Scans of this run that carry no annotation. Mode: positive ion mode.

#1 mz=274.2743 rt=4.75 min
{"peaks": {"274.2781": 100, "256.2619": 13, "238.1776": 17, "230.2433": 9, "214.9632": 14, "212.2321": 11, "193.1864": 10, "183.1146": 15, "149.0646": 19, "129.0929": 12, "106.0888": 11, "105.0230": 9}}

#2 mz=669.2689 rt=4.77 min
{"peaks": {"669.2727": 100, "667.3223": 9, "611.2228": 5, "610.2851": 5, "610.2286": 8, "609.2530": 23, "549.2257": 16, "429.1611": 6, "353.0971": 13, "351.1857": 7, "338.0869": 6, "309.1263": 6, "287.1683": 7, "228.1571": 9, "227.1411": 7, "227.1234": 7, "199.1523": 6, "183.1157": 6, "169.0973": 5, "167.0899": 9, "145.0687": 5, "143.0665": 5}}

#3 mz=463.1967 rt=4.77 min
{"peaks": {"463.1942": 100, "461.2229": 3, "461.1653": 3, "443.2370": 3, "361.1976": 3, "359.1812": 3, "355.1601": 2, "348.1136": 5, "347.1057": 6, "341.1215": 4, "277.1932": 3, "265.1905": 2, "259.1750": 3, "228.0945": 2, "227.1344": 2, "223.0951": 5, "163.0707": 2, "157.1199": 2, "150.1435": 3, "149.0717": 2, "149.0487": 6, "147.0728": 3}}

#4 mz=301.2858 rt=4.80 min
{"peaks": {"301.2901": 68, "299.1436": 18, "284.1947": 9, "275.0088": 19, "267.2027": 14, "267.1388": 11, "261.1328": 15, "259.2471": 9, "247.1062": 8, "241.2036": 16, "240.2266": 100, "221.1944": 13, "199.0060": 11, "193.0521": 18, "139.1103": 16}}

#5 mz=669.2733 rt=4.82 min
{"peaks": {"669.2736": 100, "649.3304": 6, "610.2576": 10, "609.2542": 13, "549.2391": 10, "549.2112": 8, "549.1650": 7, "491.2125": 6, "489.2238": 7, "430.1714": 5, "421.2550": 6, "396.2421": 6, "381.2034": 6, "368.1191": 6, "365.1383": 10, "353.0927": 18, "337.1057": 35, "229.1364": 9, "227.1435": 6, "161.0885": 7, "107.0705": 6, "93.0778": 7}}

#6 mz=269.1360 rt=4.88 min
{"peaks": {"267.1530": 100, "265.0429": 64, "253.2136": 43, "253.1436": 35, "240.9349": 48, "237.1415": 16, "231.1369": 52, "229.1944": 54, "171.1280": 42, "165.0865": 42, "165.0671": 38, "157.1193": 50, "155.0793": 45, "153.1375": 48, "145.0602": 38, "105.0305": 54, "99.0768": 45}}

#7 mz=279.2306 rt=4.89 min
{"peaks": {"261.2147": 93, "261.1799": 48, "220.2087": 52, "219.2136": 55, "219.1956": 48, "216.0364": 46, "201.1556": 68, "191.1228": 49, "187.1329": 65, "173.1160": 53, "165.1356": 58, "163.1467": 42, "161.1359": 43, "153.0858": 40, "127.1157": 56, "127.0801": 50, "125.1303": 69, "113.1022": 48, "113.0646": 53, "109.1003": 100, "107.0885": 51, "95.0867": 69}}

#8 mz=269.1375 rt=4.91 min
{"peaks": {"269.1382": 100, "267.1572": 14, "251.1853": 11, "241.0263": 11, "239.1896": 10, "229.2052": 8, "215.0174": 12, "207.1814": 9, "206.2113": 10, "201.8633": 11, "199.1622": 9, "199.0987": 10, "182.8304": 4, "167.1687": 11, "164.0811": 19, "153.0816": 11, "127.1150": 13}}

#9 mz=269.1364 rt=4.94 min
{"peaks": {"269.1369": 100, "267.1474": 12, "252.2127": 8, "251.1467": 9, "241.8954": 4, "240.2456": 10, "231.0149": 8, "223.0028": 6, "211.1013": 5, "205.2102": 8, "173.1327": 5, "107.0453": 8, "93.0693": 15, "90.1143": 4}}

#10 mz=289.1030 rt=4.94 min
{"peaks": {"271.2895": 62, "267.2845": 50, "261.0494": 57, "253.2247": 71, "251.1937": 53, "250.0553": 64, "247.1325": 64, "244.2305": 88, "225.1805": 88, "191.1668": 22, "167.1060": 71, "157.0820": 74, "106.0851": 100}}

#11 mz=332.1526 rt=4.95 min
{"peaks": {"321.1009": 5, "314.2420": 6, "313.2634": 4, "313.2268": 5, "312.2239": 6, "297.2419": 11, "277.2210": 7, "277.0822": 5, "233.2345": 5, "222.0450": 5, "193.0842": 5, "189.1092": 8, "183.0305": 5, "169.0992": 5, "165.0083": 4, "156.1164": 5, "154.8074": 6, "151.0998": 8, "150.0709": 17, "149.0598": 100, "149.0294": 5, "148.9688": 6}}

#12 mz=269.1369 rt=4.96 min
{"peaks": {"269.1330": 100, "267.1324": 9, "251.1997": 8, "251.1391": 6, "247.0451": 6, "235.9964": 5, "229.2175": 7, "229.0705": 12, "225.1793": 8, "223.1993": 11, "209.0911": 7, "205.1989": 7, "202.0372": 10, "153.1343": 10, "121.1055": 11}}

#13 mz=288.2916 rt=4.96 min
{"peaks": {"271.1203": 46, "270.2050": 37, "269.2043": 35, "235.2101": 62, "227.1983": 68, "217.1947": 69, "215.0993": 41, "197.1429": 96, "175.0966": 60, "127.1184": 65, "111.0810": 100, "107.0611": 54}}

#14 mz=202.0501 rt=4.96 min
{"peaks": {"202.0512": 100, "185.1118": 7, "184.0389": 4, "87.0198": 13}}

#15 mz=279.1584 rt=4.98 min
{"peaks": {"279.1571": 100, "277.2086": 2, "277.1753": 3, "277.0958": 3, "260.1453": 4, "251.1729": 4, "220.1934": 4, "205.1638": 5, "205.1176": 4, "193.1006": 5, "181.1129": 3, "179.0086": 6, "161.1251": 3, "149.1273": 4, "109.1103": 3, "97.0458": 5, "95.0684": 5}}

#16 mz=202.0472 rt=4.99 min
{"peaks": {"202.0478": 100, "184.1093": 13, "182.1418": 5, "175.0781": 15, "167.1064": 15, "137.0931": 14, "117.0018": 18}}

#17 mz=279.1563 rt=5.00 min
{"peaks": {"277.2230": 32, "277.1869": 63, "263.2471": 31, "261.2199": 88, "253.1011": 64, "239.1050": 60, "238.9285": 41, "234.2182": 60, "233.2219": 46, "233.1326": 68, "233.0879": 43, "221.2267": 70, "219.0638": 39, "205.0744": 36, "173.0876": 100, "167.1350": 61, "137.1303": 64, "109.1002": 86, "107.0807": 97, "95.0694": 60, "93.0667": 83, "93.0544": 72}}

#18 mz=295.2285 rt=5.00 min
{"peaks": {"287.1310": 22, "279.2371": 22, "277.2075": 63, "261.2228": 61, "251.2293": 27, "250.2279": 30, "249.2297": 29, "233.2269": 100, "201.1107": 23, "189.1193": 22, "183.1036": 24, "179.1548": 24, "173.1234": 35, "151.1133": 28, "141.1278": 31, "135.0828": 27, "133.0992": 34, "127.0765": 21, "120.0799": 24, "118.0724": 24, "109.0995": 29, "95.0912": 24}}

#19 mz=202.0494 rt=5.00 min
{"peaks": {"202.0494": 100, "178.9899": 17, "175.1124": 12, "160.9463": 13}}

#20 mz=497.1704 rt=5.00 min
{"peaks": {"495.3205": 25, "495.2762": 20, "494.2715": 21, "459.1411": 23, "337.1069": 29, "337.0815": 21, "321.0996": 18, "295.2296": 14, "262.1105": 18, "261.1087": 100, "259.0888": 16, "243.1071": 16, "243.0428": 16, "239.1746": 16, "209.0344": 17, "196.1073": 18, "194.1528": 16, "193.1610": 17, "163.0750": 19, "147.1196": 18, "129.0486": 24, "99.0485": 18}}

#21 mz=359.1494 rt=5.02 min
{"peaks": {"357.2667": 10, "357.2016": 15, "341.1893": 10, "323.1797": 10, "267.1006": 11, "239.0589": 17, "235.0870": 15, "212.0981": 11, "210.1489": 8, "191.0739": 11, "181.1277": 10, "171.0600": 11, "164.0867": 14, "163.0736": 100, "163.0476": 16, "149.0074": 13, "147.0455": 17, "128.0785": 10, "119.9854": 12, "105.0301": 18, "91.0528": 10, "85.0420": 10}}

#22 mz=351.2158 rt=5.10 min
{"peaks": {"349.2092": 100, "349.1506": 20, "349.0815": 19, "335.1922": 46, "334.2044": 39, "333.1703": 51, "332.1740": 47, "297.1591": 53, "289.1137": 49, "279.2094": 34, "237.1628": 50, "237.1122": 35, "236.1214": 44, "211.0981": 27, "195.0255": 38, "189.0832": 30, "188.0854": 60, "185.1181": 80, "151.1069": 37, "149.0599": 66, "141.0919": 54, "118.0808": 52}}

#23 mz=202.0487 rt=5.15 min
{"peaks": {"202.0492": 100, "199.0716": 18, "184.0929": 20, "120.9496": 8, "104.0779": 32}}

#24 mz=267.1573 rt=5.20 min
{"peaks": {"267.1551": 100, "251.2020": 16, "251.1608": 12, "249.2006": 17, "249.0842": 8, "233.1062": 20, "231.1952": 11, "225.1367": 23, "209.1251": 19, "169.1212": 19, "161.1369": 13, "143.0575": 5, "139.1103": 14, "107.0895": 15, "91.0345": 20}}

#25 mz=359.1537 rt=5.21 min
{"peaks": {"357.2433": 21, "357.2157": 17, "357.0907": 8, "341.2259": 12, "329.1525": 10, "324.2296": 9, "319.1488": 9, "297.2471": 8, "263.2016": 10, "180.0797": 17, "180.0521": 11, "179.0741": 45, "175.1475": 7, "167.0939": 9, "164.0776": 24, "163.0754": 100, "143.1118": 7, "139.1140": 12, "133.0996": 10, "121.0319": 7, "105.0290": 18, "96.0913": 8}}

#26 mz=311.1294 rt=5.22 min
{"peaks": {"309.1960": 15, "309.1681": 8, "295.2304": 100, "295.1282": 8, "293.1359": 8, "292.2056": 14, "291.1951": 8, "291.1728": 11, "283.0178": 9, "277.2205": 27, "275.1284": 10, "263.0936": 9, "207.1431": 16, "189.1148": 16, "185.1256": 11, "182.1912": 11, "162.0653": 13, "155.0842": 8, "142.9420": 9, "137.1370": 12, "125.0923": 12, "91.0502": 10}}

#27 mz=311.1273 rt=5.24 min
{"peaks": {"309.2046": 69, "295.2325": 100, "294.2146": 19, "293.2050": 19, "292.1936": 35, "291.2068": 41, "291.1725": 33, "291.1494": 23, "277.1688": 20, "274.1869": 17, "259.1932": 24, "255.1705": 20, "247.1623": 17, "195.1365": 21, "193.0952": 16, "191.1464": 35, "191.1167": 20, "173.1053": 23, "171.0143": 20, "159.1192": 35, "149.1307": 33, "141.0902": 22}}

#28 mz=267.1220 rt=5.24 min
{"peaks": {"267.1189": 100, "260.2289": 4, "254.9032": 12, "251.2035": 11, "249.1475": 5, "249.1119": 8, "248.2487": 13, "248.1567": 21, "213.1349": 14, "209.0120": 6, "199.0574": 11, "189.1245": 11, "183.1354": 10, "125.0954": 7, "88.0052": 4}}

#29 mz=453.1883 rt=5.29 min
{"peaks": {"451.1954": 83, "451.1548": 31, "431.2338": 49, "407.4527": 33, "397.2550": 61, "373.2803": 63, "338.1212": 43, "319.1715": 54, "313.1792": 57, "312.2407": 56, "311.1229": 81, "285.2310": 73, "275.1590": 23, "271.1942": 51, "269.7919": 21, "263.0328": 60, "261.1005": 55, "242.2192": 58, "230.1563": 52, "127.0623": 95, "127.0493": 100, "114.0478": 80}}

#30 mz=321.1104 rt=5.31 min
{"peaks": {"321.1088": 100, "319.2981": 31, "319.2163": 6, "299.9851": 5, "285.2407": 9, "283.2748": 11, "261.0530": 5, "259.1596": 8, "253.2749": 6, "247.1579": 10, "239.0955": 6, "230.0381": 7, "229.1216": 5, "203.0862": 6, "195.1386": 8, "183.1055": 10, "181.0960": 9, "163.0701": 7, "157.0997": 6, "155.0732": 8, "151.1230": 9, "145.0875": 8}}

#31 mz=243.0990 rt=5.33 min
{"peaks": {"224.1803": 100, "209.1138": 68, "207.1745": 59, "202.9635": 53, "149.1019": 65, "123.1124": 52, "99.0829": 28, "95.0803": 58}}

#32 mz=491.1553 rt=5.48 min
{"peaks": {"476.1228": 7, "476.0266": 5, "475.1086": 26, "389.1068": 8, "389.0360": 7, "371.0828": 11, "355.2188": 8, "336.0803": 16, "335.0879": 11, "334.0966": 100, "315.2272": 7, "285.0667": 12, "267.0586": 15, "215.0237": 7, "197.1270": 5, "197.0114": 11, "178.9971": 8, "160.9925": 30, "160.9706": 8, "149.0635": 25, "105.0353": 30, "105.0195": 6}}

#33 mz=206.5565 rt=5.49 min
{"peaks": {"200.9654": 2, "197.0125": 17, "195.0475": 10, "192.0687": 7, "179.0079": 8, "178.9882": 15, "161.1361": 8, "160.9961": 16, "106.0360": 9, "105.0343": 100}}

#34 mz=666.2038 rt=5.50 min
{"peaks": {"664.3070": 7, "663.2738": 9, "427.2433": 7, "355.0598": 7, "353.1944": 10, "353.0786": 18, "352.2469": 8, "352.1185": 8, "352.0736": 7, "351.2208": 13, "351.1165": 17, "351.0832": 8, "350.1877": 8, "339.1058": 14, "338.2008": 7, "338.1043": 33, "337.0985": 100, "265.1797": 7, "243.0965": 12, "177.1178": 8, "165.0476": 7, "149.0579": 7}}

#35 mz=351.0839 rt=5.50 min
{"peaks": {"349.2701": 20, "349.1950": 100, "349.1466": 21, "349.1058": 25, "335.1971": 11, "334.1949": 13, "333.2221": 23, "320.0143": 19, "304.2359": 38, "301.1034": 15, "261.2000": 14, "251.1518": 15, "243.2144": 11, "234.2121": 10, "207.1384": 21, "181.0772": 10, "169.1209": 17, "162.0889": 11, "151.0810": 18, "150.0597": 8, "149.0686": 23, "95.0865": 21}}

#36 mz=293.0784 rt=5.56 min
{"peaks": {"291.2217": 35, "291.1915": 45, "275.2164": 100, "275.1904": 43, "275.1165": 51, "269.1430": 47, "229.1923": 30, "223.1183": 49, "213.0414": 54, "213.0009": 40, "201.1075": 38, "196.1039": 61, "194.1541": 61, "164.1098": 72, "150.0597": 40, "149.0629": 81, "105.0348": 57, "97.1032": 72}}

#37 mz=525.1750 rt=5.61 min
{"peaks": {"525.1711": 100, "523.1729": 5, "522.3475": 6, "504.3256": 6, "467.0900": 6, "403.1494": 7, "379.1787": 5, "339.1261": 5, "338.1068": 8, "337.1275": 6, "305.0994": 12, "299.1111": 6, "297.1617": 6, "261.0939": 6, "214.1207": 7, "206.1140": 5, "191.0784": 5, "185.1336": 5, "184.0726": 5, "182.0672": 6, "141.0672": 5, "105.0295": 5}}

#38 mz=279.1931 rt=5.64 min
{"peaks": {"279.1925": 100, "263.2412": 23, "261.2270": 63, "244.2179": 25, "234.2237": 33, "223.0262": 26, "197.1197": 23, "193.1559": 16, "167.1227": 36, "163.1085": 28, "156.1402": 19, "145.1051": 26, "141.1285": 67, "141.1042": 53, "137.1409": 23, "127.0760": 25, "115.0740": 40, "111.0622": 14, "110.1107": 26, "105.0677": 24, "105.0557": 28, "95.0648": 38}}

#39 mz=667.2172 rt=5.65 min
{"peaks": {"665.3252": 17, "664.4387": 15, "511.1735": 17, "383.2825": 12, "373.2179": 22, "365.1411": 18, "353.2160": 28, "353.0760": 29, "351.2226": 15, "351.1558": 13, "341.0883": 13, "338.2124": 13, "338.1092": 61, "337.1117": 100, "337.0544": 20, "233.0682": 33, "216.0661": 12, "215.0468": 28, "213.0597": 15, "196.1046": 12, "195.1018": 12, "159.0994": 12}}

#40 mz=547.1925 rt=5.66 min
{"peaks": {"545.3616": 6, "545.3005": 4, "545.2543": 4, "545.1960": 14, "544.3520": 3, "514.2698": 4, "377.2640": 4, "371.2179": 3, "340.2085": 3, "339.1246": 7, "338.1101": 20, "337.2062": 5, "337.1028": 100, "335.1236": 4, "289.1768": 3, "282.2447": 3, "280.2480": 3, "261.1097": 3, "234.0868": 3, "233.0709": 12, "189.0909": 3, "159.1183": 4}}

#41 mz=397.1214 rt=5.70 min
{"peaks": {"397.1206": 100, "395.2352": 15, "379.2674": 18, "377.3174": 14, "359.2216": 14, "338.1100": 16, "337.1006": 21, "330.9194": 13, "329.1923": 23, "329.1473": 19, "286.1099": 22, "279.1995": 16, "254.0962": 27, "246.0702": 17, "245.0780": 60, "245.0257": 24, "227.1627": 18, "188.1241": 18, "179.0057": 26, "163.0890": 14, "155.0704": 16, "149.0614": 18}}

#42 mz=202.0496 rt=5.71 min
{"peaks": {"202.0493": 100, "196.8317": 5, "189.1744": 5, "185.0952": 16, "161.0987": 27}}

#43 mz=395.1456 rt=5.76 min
{"peaks": {"395.1498": 100, "393.3476": 12, "393.2788": 18, "393.1715": 11, "393.1436": 15, "393.0981": 12, "380.2617": 9, "377.2494": 9, "364.1382": 10, "338.1123": 12, "338.0424": 15, "337.1049": 9, "335.2215": 11, "304.2185": 11, "295.1942": 10, "271.1524": 10, "245.2325": 8, "233.0827": 10, "222.1573": 11, "220.1774": 21, "193.1049": 11, "163.0848": 19}}

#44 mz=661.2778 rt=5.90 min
{"peaks": {"659.4702": 10, "659.4068": 9, "644.4624": 9, "517.8848": 7, "422.2406": 7, "366.1451": 7, "365.1444": 9, "364.2248": 7, "351.1591": 8, "348.1642": 23, "347.2342": 11, "347.1572": 100, "346.3483": 11, "345.1740": 10, "338.1145": 10, "337.1082": 41, "309.2094": 8, "297.1773": 8, "291.1036": 13, "245.1433": 8, "234.0904": 7, "173.1117": 7}}

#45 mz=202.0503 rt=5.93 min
{"peaks": {"202.0483": 100, "199.0418": 7, "187.8538": 3}}

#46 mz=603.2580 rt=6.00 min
{"peaks": {"571.3408": 7, "443.2253": 6, "426.3430": 11, "425.3426": 16, "425.2913": 8, "417.2478": 7, "415.2317": 8, "413.2049": 7, "367.1543": 10, "366.1395": 21, "366.1193": 19, "365.1378": 100, "365.0535": 11, "350.2013": 8, "337.0988": 22, "314.1893": 8, "278.1352": 8, "262.1121": 24, "261.1082": 64, "259.0759": 7, "245.1984": 8, "135.0807": 7}}

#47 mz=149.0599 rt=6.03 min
{"peaks": {"149.0607": 100, "105.0319": 15}}

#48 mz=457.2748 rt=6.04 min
{"peaks": {"457.2717": 100, "455.1910": 35, "454.1964": 18, "369.1458": 6, "367.2702": 7, "353.2221": 8, "347.0702": 5, "337.1757": 6, "329.1852": 7, "312.2820": 6, "311.1765": 6, "311.0483": 7, "300.2659": 6, "268.0515": 7, "261.1371": 7, "219.1435": 5, "215.1074": 8, "189.0760": 7, "149.0954": 5, "139.1106": 6, "99.0425": 7, "95.0832": 6}}

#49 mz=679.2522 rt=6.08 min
{"peaks": {"367.1404": 3, "366.1401": 21, "365.1359": 100, "365.0504": 2, "338.1051": 11, "337.2002": 5, "337.1025": 38, "335.2128": 4}}

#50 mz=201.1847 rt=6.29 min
{"peaks": {"177.9371": 43, "164.1470": 70, "131.1085": 100, "117.0822": 54, "104.0755": 21, "103.0775": 99, "85.0992": 31, "83.0485": 86}}

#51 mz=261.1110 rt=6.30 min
{"peaks": {"261.1072": 100, "257.0630": 4, "257.0346": 3, "243.0560": 5, "221.0477": 4, "219.0222": 5, "201.0052": 5, "185.0965": 5, "182.9899": 5, "167.1305": 4, "162.8254": 2, "137.1173": 3, "123.1161": 6}}

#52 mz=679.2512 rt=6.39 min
{"peaks": {"677.4432": 6, "677.3583": 2, "661.4570": 3, "385.1784": 3, "380.1599": 5, "380.1266": 3, "379.1489": 11, "367.1355": 4, "366.1420": 21, "365.1360": 100, "365.0311": 2, "338.1099": 8, "337.1042": 56, "291.2260": 4, "177.1126": 4, "133.0869": 4}}

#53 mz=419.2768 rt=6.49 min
{"peaks": {"419.2770": 100, "417.2990": 5, "417.1725": 4, "329.1794": 4, "283.1679": 5, "239.1518": 9, "239.1133": 4, "235.2343": 4, "222.1141": 4, "221.1451": 5, "221.1202": 4, "207.0441": 6, "184.0589": 5, "177.1161": 9, "177.0838": 4, "164.0626": 7, "163.0758": 63, "163.0475": 9, "133.0662": 4, "127.1416": 4, "105.0337": 12, "89.0533": 4}}

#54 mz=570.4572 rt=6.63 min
{"peaks": {"570.4566": 100, "555.4351": 4, "554.4316": 11, "553.4255": 37, "553.3579": 4, "553.3136": 2, "509.4067": 2, "413.2075": 2, "372.2335": 2, "371.2166": 9, "315.2905": 3, "271.2640": 4, "265.1645": 2, "239.1425": 2, "221.1352": 4, "191.0885": 2, "183.2045": 2, "177.1101": 9, "134.0636": 2, "133.0862": 11, "111.0744": 2, "89.0586": 4}}

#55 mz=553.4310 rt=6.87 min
{"peaks": {"553.4384": 100, "551.3600": 74, "455.3709": 40, "372.2246": 62, "371.2314": 77, "315.2827": 49, "283.1647": 41, "281.2318": 42, "262.1217": 38, "225.1035": 38, "221.1423": 85, "199.0998": 56, "183.2187": 36, "177.1161": 38, "163.0800": 48, "161.1035": 44, "135.1014": 44, "133.0846": 87, "127.1537": 50, "126.1406": 48, "97.1026": 48, "89.0610": 44}}

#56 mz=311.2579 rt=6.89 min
{"peaks": {"309.2134": 100, "307.8697": 58, "307.1436": 66, "293.2564": 15, "293.2212": 84, "293.1812": 63, "268.2653": 53, "257.0872": 77, "213.2096": 75, "183.1349": 99, "173.1359": 58, "149.1340": 60, "125.0931": 75}}

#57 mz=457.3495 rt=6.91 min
{"peaks": {"457.3512": 100, "455.3469": 13, "455.2727": 2, "437.3027": 3, "413.3525": 2, "388.2501": 2, "360.3106": 3, "353.2777": 3, "340.6878": 2, "308.3085": 3, "271.0755": 4, "267.1982": 2, "255.2310": 3, "251.0737": 3, "245.2213": 3, "243.1822": 3, "233.1542": 3, "233.1293": 3, "231.1827": 3, "207.1745": 6, "178.0986": 2, "169.0731": 3}}

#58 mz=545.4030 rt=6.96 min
{"peaks": {"545.4031": 100, "542.5110": 3, "542.3661": 2, "509.3753": 3, "501.3815": 2, "488.4239": 2, "401.0638": 2, "365.1268": 2, "338.1097": 5, "337.1006": 13, "331.1234": 2, "323.1006": 2, "309.1992": 3, "303.1851": 2, "291.1461": 2, "263.0493": 2, "242.2875": 3, "233.0837": 5, "233.0490": 2, "220.0625": 2, "175.1093": 2, "151.1067": 2}}

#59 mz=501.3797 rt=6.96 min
{"peaks": {"501.3744": 100, "499.3673": 2, "499.2750": 16, "499.0030": 2, "498.2751": 31, "498.1695": 3, "498.1170": 3, "458.3798": 2, "384.2008": 3, "382.1992": 2, "351.3474": 2, "321.1383": 2, "309.2494": 2, "291.1581": 2, "273.1833": 2, "261.1124": 6, "221.0844": 3, "217.1903": 2, "175.1306": 2, "133.0887": 4, "117.0700": 3, "99.0569": 2}}

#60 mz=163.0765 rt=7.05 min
{"peaks": {"163.0728": 100, "136.0848": 5, "105.0289": 19, "105.0119": 13}}

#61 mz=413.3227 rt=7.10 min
{"peaks": {"413.3197": 100, "411.3632": 37, "411.3174": 8, "395.3618": 6, "395.3228": 4, "393.3551": 4, "373.3134": 4, "368.2709": 5, "361.3525": 3, "353.3181": 4, "352.3767": 4, "301.1554": 4, "297.2651": 4, "287.1854": 4, "276.2668": 4, "255.2130": 4, "221.2378": 6, "197.1370": 4, "193.0836": 5, "157.1029": 4, "141.0532": 4, "84.0474": 4}}

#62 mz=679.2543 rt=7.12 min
{"peaks": {"677.4787": 33, "677.4022": 4, "677.3608": 3, "677.2490": 3, "676.4469": 2, "367.1362": 2, "366.1389": 24, "365.1364": 100, "365.0655": 4, "339.1166": 3, "338.1121": 10, "337.1045": 50, "337.0438": 3}}

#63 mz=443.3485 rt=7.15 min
{"peaks": {"441.2781": 100, "425.3112": 44, "337.2041": 34, "333.1052": 52, "318.2064": 43, "313.2295": 37, "275.1646": 69, "267.1723": 32, "259.0950": 51, "259.0375": 46, "247.2112": 35, "246.2364": 35, "239.1971": 36, "233.0829": 81, "221.2238": 40, "221.1203": 43, "196.1718": 35, "183.1193": 45, "173.0980": 50, "167.0873": 32, "121.1065": 41, "105.0705": 38}}

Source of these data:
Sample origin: Homo sapiens
Acquired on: maXis
Material: skin swab
Extract: 80% methanol
Method: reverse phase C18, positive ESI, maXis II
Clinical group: deceased
Treatment: decomposition of donor body outdoors
Study: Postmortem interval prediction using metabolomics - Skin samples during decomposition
